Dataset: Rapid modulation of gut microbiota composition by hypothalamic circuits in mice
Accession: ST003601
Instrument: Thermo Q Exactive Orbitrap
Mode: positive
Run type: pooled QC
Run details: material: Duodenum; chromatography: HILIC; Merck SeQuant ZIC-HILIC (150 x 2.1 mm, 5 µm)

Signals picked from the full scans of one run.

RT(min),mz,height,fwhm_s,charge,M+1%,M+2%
14.71,60.081,2.1e5,23,-,-,-
14.71,184.087,2.0e5,16,-,-,-
14.71,474.266,1.9e5,13,-,-,-
14.71,302.565,1.9e5,16,-,-,-
14.71,394.099,1.8e5,16,-,-,-
14.71,278.160,1.8e5,10,-,-,-
14.71,166.026,1.7e5,16,-,-,-
14.71,184.143,1.7e5,19,-,-,-
14.71,469.663,1.7e5,16,-,-,-
14.71,98.983,1.6e5,16,-,-,-
14.71,485.632,1.2e5,13,-,-,-
14.71,427.105,1.2e5,19,-,-,-
14.71,83.066,8.5e4,32,-,-,-
14.71,91.783,7.9e4,16,-,-,-
14.71,283.998,7.4e4,29,-,-,-
14.71,770.846,7.4e4,16,-,-,-
14.71,81.025,6.2e4,197,-,-,-
14.71,114.074,5.7e4,97,-,-,-
14.71,442.276,5.6e4,13,-,-,-
14.71,467.063,5.4e4,19,-,-,-
14.71,117.102,5.3e4,23,-,-,-
14.71,394.600,4.1e4,19,-,-,-
14.71,190.144,4.0e4,81,-,-,-
14.71,252.144,3.9e4,88,-,-,-
14.71,786.599,3.8e4,146,-,-,-
14.71,427.229,3.8e4,55,-,-,-
14.71,136.112,3.5e4,90,-,-,-
14.71,129.077,3.4e4,139,-,-,-
14.71,204.123,3.3e4,39,-,-,-
14.76,79.990,7.0e5,39,-,-,-
14.76,428.286,4.1e5,16,1,28,-
14.76,66.034,2.7e5,110,-,-,-
14.76,61.040,2.6e5,168,-,-,-
14.76,72.081,2.5e5,52,-,-,-
14.76,214.647,1.7e5,16,-,-,-
14.76,297.588,1.3e5,23,-,-,-
14.76,385.255,1.1e5,23,-,-,-
14.76,415.175,9.2e4,19,-,-,-
14.76,184.092,6.5e4,19,-,-,-
14.76,325.024,5.9e4,29,-,-,-
14.76,378.130,5.9e4,19,-,-,-
14.76,142.061,4.2e4,39,-,-,-
14.76,352.197,4.0e4,19,-,-,-
14.76,431.610,3.2e4,16,-,-,-
14.82,269.160,6.5e5,13,-,-,-
14.82,274.042,8.3e4,36,-,-,-
14.82,458.297,5.6e4,16,-,-,-
14.82,96.057,4.7e4,23,-,-,-
14.82,453.245,4.2e4,23,-,-,-
14.82,474.098,4.0e4,13,-,-,-
14.87,108.057,6.4e4,74,-,-,-
14.87,126.066,6.2e4,193,-,-,-
14.87,227.655,5.6e4,26,-,-,-
14.87,304.032,4.6e4,39,-,-,-
14.87,454.302,4.3e4,23,-,-,-
14.87,264.014,3.1e4,26,-,-,-
14.93,83.058,4.2e5,55,1,6,-
14.93,331.234,4.0e5,16,1,22,-
14.93,356.192,2.8e5,13,-,-,-
14.93,83.040,1.7e5,36,-,-,-
14.93,146.165,1.3e5,74,-,-,-
14.93,291.032,1.3e5,16,-,-,-
14.93,440.219,8.4e4,13,-,-,-
14.93,423.235,6.1e4,26,-,-,-
14.93,228.037,4.7e4,36,-,-,-
14.93,268.104,4.0e4,177,-,-,-
14.93,271.074,3.8e4,120,-,-,-
14.93,110.071,3.8e4,32,-,-,-
14.98,79.029,5.7e5,528,-,-,-
14.98,374.239,3.2e5,13,-,-,-
14.98,395.229,2.6e5,13,-,-,-
14.98,365.218,2.5e5,13,-,-,-
14.98,359.240,1.9e5,29,-,-,-
14.98,634.322,1.5e5,16,1,29,-
14.98,81.047,1.4e5,29,-,-,-
14.98,83.081,1.3e5,48,-,-,-
14.98,84.044,1.0e5,113,-,-,-
14.98,110.060,8.0e4,52,-,-,-
14.98,114.100,6.3e4,48,-,-,-
14.98,487.088,6.2e4,26,-,-,-
14.98,134.081,6.1e4,155,-,-,-
14.98,340.197,5.0e4,13,-,-,-
14.98,460.233,4.0e4,19,-,-,-
14.98,509.070,3.6e4,19,-,-,-
14.98,155.118,3.0e4,258,-,-,-
15.03,169.061,1.5e5,149,-,-,-
15.03,457.240,1.2e5,13,-,-,-
15.03,326.004,1.0e5,29,-,-,-
15.03,465.107,6.1e4,13,-,-,-
15.03,225.123,4.6e4,13,-,-,-
15.03,115.072,4.2e4,42,-,-,-
15.03,412.113,4.1e4,23,-,-,-
15.03,376.986,3.2e4,19,-,-,-
15.09,197.103,4.1e5,16,1,9,-
15.09,304.022,3.5e5,16,-,-,-
15.09,157.061,2.8e5,39,-,-,-
15.09,384.772,2.4e5,19,2,45,-
15.09,142.939,2.4e5,29,-,-,-
15.09,262.050,2.2e5,16,-,-,-
15.09,183.965,1.1e5,36,-,-,-
15.09,345.224,1.1e5,13,-,-,-
15.09,206.114,9.7e4,13,-,-,-
15.09,137.983,9.0e4,16,-,-,-
15.09,133.028,8.0e4,10,-,-,-
15.09,257.932,6.4e4,13,-,-,-
15.09,234.947,5.8e4,23,-,-,-
15.09,482.272,5.5e4,13,-,-,-
15.09,389.236,4.3e4,36,-,-,-
15.09,402.270,4.1e4,52,-,-,-
15.14,322.212,9.4e4,19,-,-,-
15.19,294.181,5.3e5,13,1,13,-
15.19,158.912,4.9e4,33,-,-,-
15.25,361.198,3.5e5,13,-,-,-
15.25,227.114,3.2e5,19,-,-,-
15.25,361.244,1.6e5,13,-,-,-
15.25,345.249,1.6e5,13,-,-,-
15.25,600.371,1.0e5,13,-,-,-
15.25,113.107,3.7e4,90,-,-,-
15.25,132.097,3.3e4,32,-,-,-
15.30,66.034,2.1e5,16,-,-,-
15.30,397.219,7.3e4,20,-,-,-
15.30,357.249,6.7e4,39,-,-,-
15.30,164.920,5.3e4,45,-,-,-
15.30,81.026,5.1e4,81,-,-,-
15.30,533.328,4.8e4,29,-,-,-
15.36,326.182,2.8e5,13,-,-,-
15.36,188.139,1.7e5,13,-,-,-
15.36,60.081,1.7e5,23,-,-,-
15.36,359.240,1.7e5,20,-,-,-
15.36,432.280,6.7e4,120,-,-,-
15.36,158.964,6.6e4,58,-,-,-
15.36,228.128,5.4e4,87,-,-,-
15.36,402.246,3.8e4,19,-,-,-
15.41,76.039,8.9e5,42,-,-,-
15.41,137.046,7.6e5,20,-,-,-
15.41,123.055,7.4e5,78,-,-,-
15.41,240.170,7.4e5,16,1,13,-
15.41,62.060,2.9e5,26,-,-,-
15.41,189.134,1.9e5,13,-,-,-
15.41,223.988,9.3e4,344,-,-,-
15.41,148.097,6.8e4,242,-,-,-
15.41,332.237,5.8e4,23,-,-,-
15.41,184.108,5.5e4,10,-,-,-
15.41,96.057,5.2e4,33,-,-,-
15.41,446.243,3.7e4,13,-,-,-
15.41,234.956,3.3e4,33,-,-,-
15.41,372.310,2.9e4,138,-,-,-
15.47,203.139,3.4e5,20,1,9,-
15.47,416.261,1.9e5,13,-,-,-
15.47,375.235,1.0e5,16,-,-,-
15.47,80.948,4.9e4,52,-,-,-
15.47,189.123,4.4e4,94,-,-,-
15.52,361.244,1.9e5,16,-,-,-
15.52,389.250,1.2e5,16,-,-,-
15.52,505.280,8.6e4,13,-,-,-
15.52,413.214,5.0e4,13,-,-,-
15.52,515.318,2.9e4,36,-,-,-
15.58,317.218,4.2e5,13,1,13,-
15.58,347.228,1.6e5,13,-,-,-
15.58,356.192,1.0e5,20,-,-,-
15.58,401.160,7.4e4,13,-,-,-
15.58,282.178,6.9e4,20,-,-,-
15.58,159.113,4.6e4,20,-,-,-
15.58,95.063,4.5e4,26,-,-,-
15.58,339.200,3.8e4,13,-,-,-
15.58,444.281,3.5e4,52,-,-,-
15.58,75.063,3.0e4,200,-,-,-
15.63,190.097,1.7e5,16,-,-,-
15.63,333.192,8.8e4,13,-,-,-
15.63,442.277,8.4e4,13,-,-,-
15.63,116.072,3.0e4,35,-,-,-
15.63,115.073,2.9e4,23,-,-,-
15.63,135.003,2.9e4,49,-,-,-
15.68,90.977,1.2e5,61,-,-,-
15.68,478.743,9.9e4,19,2,38,-
15.68,175.954,3.8e4,71,-,-,-
15.68,110.008,3.4e4,68,-,-,-
15.68,200.996,3.1e4,45,-,-,-
15.74,69.045,1.9e5,331,-,-,-
15.74,383.203,1.9e5,19,-,-,-
15.74,384.772,9.6e4,19,-,-,-
15.74,142.948,7.8e4,52,-,-,-
15.74,381.213,6.8e4,13,-,-,-
15.74,192.944,4.7e4,49,-,-,-
15.74,96.057,4.5e4,26,-,-,-
15.79,88.076,1.0e6,180,-,-,-
15.79,151.035,9.2e5,51,1,4,13
15.79,255.145,8.6e5,16,-,-,-
15.79,141.113,7.4e5,16,-,-,-
15.79,137.046,7.1e5,51,-,-,-
15.79,62.060,3.2e5,22,-,-,-
15.79,192.062,1.4e5,51,-,-,-
15.79,148.993,1.1e5,55,-,-,-
15.79,374.239,1.1e5,16,-,-,-
15.79,168.025,5.1e4,35,-,-,-
15.79,282.279,4.3e4,71,-,-,-
15.79,440.224,3.7e4,29,-,-,-
15.79,171.076,3.4e4,126,-,-,-
15.84,107.967,2.9e5,58,-,-,-
15.84,165.051,2.4e5,55,1,12,14
